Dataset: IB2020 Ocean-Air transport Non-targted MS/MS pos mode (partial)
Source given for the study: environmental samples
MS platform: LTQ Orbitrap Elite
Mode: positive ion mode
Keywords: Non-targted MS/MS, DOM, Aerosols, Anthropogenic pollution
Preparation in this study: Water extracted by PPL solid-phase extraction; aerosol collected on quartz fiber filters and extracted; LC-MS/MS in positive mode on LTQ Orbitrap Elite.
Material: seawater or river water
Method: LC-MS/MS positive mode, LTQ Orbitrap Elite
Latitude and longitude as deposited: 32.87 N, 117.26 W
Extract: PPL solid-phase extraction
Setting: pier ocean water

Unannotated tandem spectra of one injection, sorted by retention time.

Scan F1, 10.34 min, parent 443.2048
<mass>142.9382 323.2551 363.2473 443.2046</mass>
<relInt>4 1 1 100</relInt>

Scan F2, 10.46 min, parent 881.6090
<mass>279.0592 323.0850 367.1112 368.1143 399.3063 411.1371 443.3319 444.3354 455.1625 469.3490 487.3583 488.3615 531.3841 532.3877 549.3157 575.4098 576.4133 881.6043</mass>
<relInt>28 95 100 11 17 51 53 14 22 11 75 23 61 21 10 32 11 72</relInt>

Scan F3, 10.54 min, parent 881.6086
<mass>279.0593 323.0854 367.1115 368.1157 399.3060 411.1375 425.3221 443.3328 444.3362 455.1638 469.3490 487.3586 488.3630 531.3846 532.3877 549.3146 575.4110 881.6049</mass>
<relInt>25 98 100 10 18 52 12 50 12 21 12 76 16 65 16 12 33 76</relInt>

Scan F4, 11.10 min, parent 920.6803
<mass>89.0592 133.0853 309.2779 310.2812 311.2931 312.2966 313.2996</mass>
<relInt>3 3 90 62 100 68 8</relInt>

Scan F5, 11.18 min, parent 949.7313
<mass>54.9504 62.0652 67.0447 77.0289 94.9340 227.2005 266.8792 288.1314 409.1130 488.5334 546.5222 573.8948 711.4375 930.2225 949.7275</mass>
<relInt>1 1 1 1 1 2 1 1 1 1 1 1 1 1 100</relInt>

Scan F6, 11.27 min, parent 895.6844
<mass>57.0158 129.0509 188.1821 298.1891 323.0840 328.2657 367.1097 429.3174 473.3406 491.2693 517.3686 561.3923 570.3039 691.0425 695.5031 696.5013 760.1776 895.6803</mass>
<relInt>1 1 1 1 3 1 3 2 3 1 3 2 1 1 3 2 1 100</relInt>

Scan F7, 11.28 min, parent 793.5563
<mass>279.0592 323.0854 324.0884 337.2700 367.1113 381.2967 399.3063 400.3109 425.3211 443.3326 444.3357 479.2721 487.3586 488.3608 523.2981 531.3847 549.3151 793.5530</mass>
<relInt>35 98 9 8 68 12 43 8 9 79 17 8 66 14 10 8 8 100</relInt>

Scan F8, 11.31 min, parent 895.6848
<mass>256.1296 323.0857 367.1092 367.2808 411.1356 411.3111 429.3168 455.3324 473.3429 499.3564 517.3690 535.3007 561.3934 579.3230 605.4166 695.5070 696.5022 895.6804</mass>
<relInt>2 5 5 2 2 2 2 2 4 2 6 2 3 2 1 5 3 100</relInt>

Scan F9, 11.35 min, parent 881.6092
<mass>279.0592 323.0850 367.1113 368.1145 381.2953 399.3058 411.1371 443.3321 444.3358 455.1628 469.3469 487.3582 488.3618 531.3839 532.3878 549.3130 575.4094 881.5969</mass>
<relInt>30 99 100 11 10 20 43 55 11 16 10 78 20 52 13 11 19 70</relInt>

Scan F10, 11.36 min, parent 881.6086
<mass>279.0594 323.0854 324.0891 367.1116 368.1151 381.2967 399.3062 411.1375 443.3326 444.3363 455.1642 487.3589 488.3621 531.3845 532.3872 549.3147 575.4106 881.5986</mass>
<relInt>27 100 10 98 10 9 19 40 58 13 16 81 18 52 15 9 20 84</relInt>

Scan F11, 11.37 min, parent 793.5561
<mass>279.0593 323.0852 324.0891 337.2697 367.1111 368.1153 381.2953 399.3065 400.3102 443.3323 444.3356 487.3582 488.3616 505.2878 523.2984 531.3833 549.3131 793.5522</mass>
<relInt>39 100 8 9 67 9 11 45 9 80 20 66 16 8 11 9 7 100</relInt>

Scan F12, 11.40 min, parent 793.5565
<mass>279.0589 323.0848 324.0886 337.2694 355.2798 367.1108 368.1141 381.2948 399.3060 400.3091 443.3318 444.3351 479.2711 487.3577 488.3614 523.2971 531.3824 793.5521</mass>
<relInt>42 100 8 9 8 71 8 10 46 10 83 19 8 64 17 11 9 85</relInt>

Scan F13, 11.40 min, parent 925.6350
<mass>279.0591 323.0852 367.1112 368.1155 399.3065 411.1371 443.3326 455.1628 469.3488 487.3581 488.3610 531.3841 532.3880 549.3157 575.4106 576.4138 619.4377 925.6289</mass>
<relInt>20 86 100 11 9 53 41 25 10 67 16 61 18 9 27 9 10 69</relInt>

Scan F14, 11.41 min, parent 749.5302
<mass>104.1064 279.0593 323.0853 324.0890 355.2800 367.1107 381.2957 385.1769 386.1802 387.1769 399.3065 400.3098 443.3325 444.3359 479.2729 487.3587 523.2978 749.5261</mass>
<relInt>12 39 100 11 14 15 10 33 32 9 62 13 92 23 13 20 9 69</relInt>

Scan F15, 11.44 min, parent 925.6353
<mass>279.0584 323.0850 367.1111 368.1137 381.2951 399.3066 411.1372 443.3322 455.1632 469.3479 487.3582 488.3619 531.3839 532.3867 575.4099 576.4149 593.3375 925.6289</mass>
<relInt>17 85 100 12 10 12 48 35 22 10 62 20 55 17 27 11 9 52</relInt>

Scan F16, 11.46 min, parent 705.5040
<mass>279.0593 323.0853 327.0766 337.2693 355.2804 399.3062 400.3102 443.3325 444.3346 448.3041 453.2162 456.3676 466.3134 474.3768 479.2723 523.2980 524.3019 705.4961</mass>
<relInt>54 33 7 13 18 97 24 44 14 7 10 9 7 8 16 46 14 100</relInt>

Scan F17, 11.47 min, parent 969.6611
<mass>279.0595 323.0852 367.1113 411.1373 443.3320 455.1634 469.3480 487.3584 488.3620 499.1895 513.3729 531.3847 532.3865 575.4102 576.4139 593.3376 619.4371 969.6544</mass>
<relInt>14 72 100 63 27 43 14 53 13 15 12 65 17 41 16 11 19 53</relInt>

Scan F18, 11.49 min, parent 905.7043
<mass>61.9433 65.9277 66.9137 105.8883 123.8575 190.2238 227.1991 231.7652 368.1954 413.7658 543.3146 680.8945 701.9111 718.0964 793.2992 850.4703 889.9618 905.7011</mass>
<relInt>1 1 1 1 1 1 1 1 1 1 1 1 1 1 1 1 1 100</relInt>

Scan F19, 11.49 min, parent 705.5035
<mass>279.0593 323.0852 327.0770 337.2700 355.2805 399.3063 400.3098 435.2445 443.3322 444.3359 453.2172 456.3669 466.3145 474.3779 479.2723 523.2981 524.3022 705.4952</mass>
<relInt>54 32 9 12 19 100 21 7 50 10 9 8 6 9 18 44 10 82</relInt>

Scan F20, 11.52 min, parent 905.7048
<mass>50.9373 72.9842 100.1362 143.0835 319.3588 320.7329 369.1172 430.6831 473.7947 474.7822 594.4661 677.2722 860.4785 905.7015</mass>
<relInt>1 1 1 1 1 1 1 1 1 1 1 1 1 100</relInt>

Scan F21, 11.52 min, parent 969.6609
<mass>279.0592 323.0849 367.1111 368.1155 411.1368 443.3319 455.1630 469.3493 487.3578 499.1904 513.3726 531.3841 532.3865 549.3140 575.4100 576.4135 619.4380 969.6548</mass>
<relInt>15 78 100 13 69 27 41 13 54 17 12 70 21 12 53 16 23 64</relInt>

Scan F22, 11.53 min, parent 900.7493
<mass>59.9432 78.8895 91.9380 94.0152 205.8882 226.2612 231.1653 309.2773 337.3090 371.8557 647.7714</mass>
<relInt>4 4 5 4 5 4 4 100 80 4 5</relInt>

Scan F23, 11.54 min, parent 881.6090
<mass>279.0593 283.2620 323.0853 324.0882 367.1113 368.1144 381.2960 399.3060 411.1372 443.3325 444.3352 455.1633 469.3482 487.3584 488.3624 531.3845 532.3881 575.4105</mass>
<relInt>28 9 100 9 97 11 11 20 45 60 12 17 9 77 19 54 16 25</relInt>

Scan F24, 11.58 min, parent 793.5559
<mass>279.0591 323.0850 324.0881 337.2697 355.2809 367.1110 368.1145 381.2954 399.3059 400.3098 443.3321 444.3352 479.2724 487.3581 488.3615 523.2964 531.3845 793.5519</mass>
<relInt>41 100 10 11 9 71 9 10 53 11 84 21 9 65 17 10 8 87</relInt>

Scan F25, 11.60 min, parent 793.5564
<mass>279.0591 323.0852 324.0887 337.2702 367.1112 381.2954 399.3064 400.3093 425.3224 443.3323 444.3359 479.2708 487.3583 488.3618 523.2977 531.3833 549.3122 793.5518</mass>
<relInt>42 100 9 9 73 10 46 10 8 84 20 8 68 19 11 8 7 100</relInt>

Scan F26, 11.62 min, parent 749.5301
<mass>104.1063 279.0590 323.0851 324.0887 337.2690 355.2799 367.1108 381.2951 399.3062 400.3098 443.3321 444.3357 479.2725 487.3583 505.2875 523.2993 567.3230 749.5259</mass>
<relInt>10 37 100 8 11 13 15 11 67 11 97 19 14 18 7 9 9 75</relInt>

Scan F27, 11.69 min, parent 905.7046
<mass>905.7015</mass>
<relInt>100</relInt>

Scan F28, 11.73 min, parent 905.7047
<mass>553.2141 794.2574 905.7028</mass>
<relInt>1 1 100</relInt>

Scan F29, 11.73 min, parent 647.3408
<mass>146.9799 235.0318 341.2649 355.2811 385.2930 399.3048 406.1959 407.2446 421.2244 421.2642 465.2560 479.2663 527.3889 528.3871 560.4178 567.3734 647.3383</mass>
<relInt>1 1 4 3 1 2 1 1 1 1 3 1 5 1 1 1 100</relInt>

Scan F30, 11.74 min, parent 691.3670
<mass>146.9813 227.2001 235.0341 279.0597 323.0862 341.2642 355.2792 385.2911 386.2946 399.3068 421.2288 435.2397 443.3316 465.2532 479.2686 509.2816 571.4149 691.3653</mass>
<relInt>1 1 1 4 1 4 4 5 1 5 1 1 1 2 1 1 3 100</relInt>
